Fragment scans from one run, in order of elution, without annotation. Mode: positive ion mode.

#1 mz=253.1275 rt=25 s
|idx|Mass|RelativeIntensity|
|:-:|:-:|:-:|
|1|195.1120|100|
|2|167.1166|22|
|3|125.0704|19|
|4|196.1151|13|
|5|98.0590|7|
|6|194.1271|5|
|7|127.0375|5|
|8|70.0662|4|
|9|85.0303|4|
|10|126.0915|2|

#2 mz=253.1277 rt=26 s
|idx|Mass|RelativeIntensity|
|:-:|:-:|:-:|
|1|195.1120|100|
|2|167.1173|28|
|3|125.0706|25|
|4|85.0282|13|
|5|196.1156|12|
|6|98.0599|8|
|7|97.0286|6|
|8|194.1274|6|
|9|127.0405|6|
|10|122.0592|5|

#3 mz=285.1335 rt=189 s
|idx|Mass|RelativeIntensity|
|:-:|:-:|:-:|
|1|269.1281|100|
|2|209.1069|33|
|3|251.1153|33|
|4|208.0987|26|
|5|182.0815|23|
|6|233.1060|22|
|7|195.0920|16|
|8|207.0892|16|
|9|223.1231|12|
|10|206.0835|10|

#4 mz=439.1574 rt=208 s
|idx|Mass|RelativeIntensity|
|:-:|:-:|:-:|
|1|437.2372|100|
|2|439.1580|56|

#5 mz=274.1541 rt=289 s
|idx|Mass|RelativeIntensity|
|:-:|:-:|:-:|
|1|153.0175|100|
|2|147.0430|30|
|3|163.1227|18|
|4|119.0475|9|
|5|154.0234|8|
|6|272.1431|5|
|7|121.0775|3|
|8|148.0514|3|

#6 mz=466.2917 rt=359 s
|idx|Mass|RelativeIntensity|
|:-:|:-:|:-:|
|1|184.0718|100|
|2|185.0769|9|

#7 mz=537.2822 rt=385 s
|idx|Mass|RelativeIntensity|
|:-:|:-:|:-:|
|1|537.2844|100|
|2|184.0736|41|
|3|104.1104|12|
|4|185.0785|6|

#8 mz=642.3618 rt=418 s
|idx|Mass|RelativeIntensity|
|:-:|:-:|:-:|
|1|339.2885|100|
|2|558.3200|43|
|3|188.0917|41|
|4|463.2221|22|
|5|340.2925|20|
|6|152.0692|16|
|7|559.3220|12|
|8|606.3434|11|
|9|206.1020|11|
|10|540.3107|11|

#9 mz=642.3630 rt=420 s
|idx|Mass|RelativeIntensity|
|:-:|:-:|:-:|
|1|339.2892|100|
|2|558.3177|47|
|3|340.2931|39|
|4|188.0921|33|
|5|559.3196|17|
|6|540.3182|15|
|7|294.0748|15|
|8|220.0372|12|
|9|541.3159|10|
|10|206.1023|10|

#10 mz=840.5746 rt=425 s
|idx|Mass|RelativeIntensity|
|:-:|:-:|:-:|
|1|544.3381|100|
|2|485.2652|46|
|3|545.3412|30|
|4|146.9816|15|
|5|486.2667|11|
|6|339.2891|7|
|7|546.3431|5|
|8|487.2715|2|

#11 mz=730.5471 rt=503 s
|idx|Mass|RelativeIntensity|
|:-:|:-:|:-:|
|1|184.0728|100|
|2|545.3820|95|
|3|669.3750|59|
|4|278.2479|38|
|5|546.3834|28|
|6|670.3792|26|
|7|728.4498|26|
|8|532.4781|15|
|9|279.2505|12|
|10|260.2348|12|

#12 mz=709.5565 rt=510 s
|idx|Mass|RelativeIntensity|
|:-:|:-:|:-:|
|1|353.2652|100|
|2|379.2822|97|
|3|184.0735|34|
|4|354.2693|27|
|5|380.2838|26|
|6|707.5116|6|
|7|707.4607|5|
|8|355.2705|4|
|9|529.3857|4|
|10|185.0745|4|

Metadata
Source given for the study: food metagenome
Instrument: maXis
Preparation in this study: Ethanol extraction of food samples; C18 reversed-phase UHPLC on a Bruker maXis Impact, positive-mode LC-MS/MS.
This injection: material: Honey almond butter; food group: Almond_butter; extract: ethanol; method: C18 RP-UHPLC, positive mode, maXis Impact
Project: GFOP - Food - Plate15 grain
Tags: Global FoodOmics, GFOP, food, grain, metabolome, microbiome
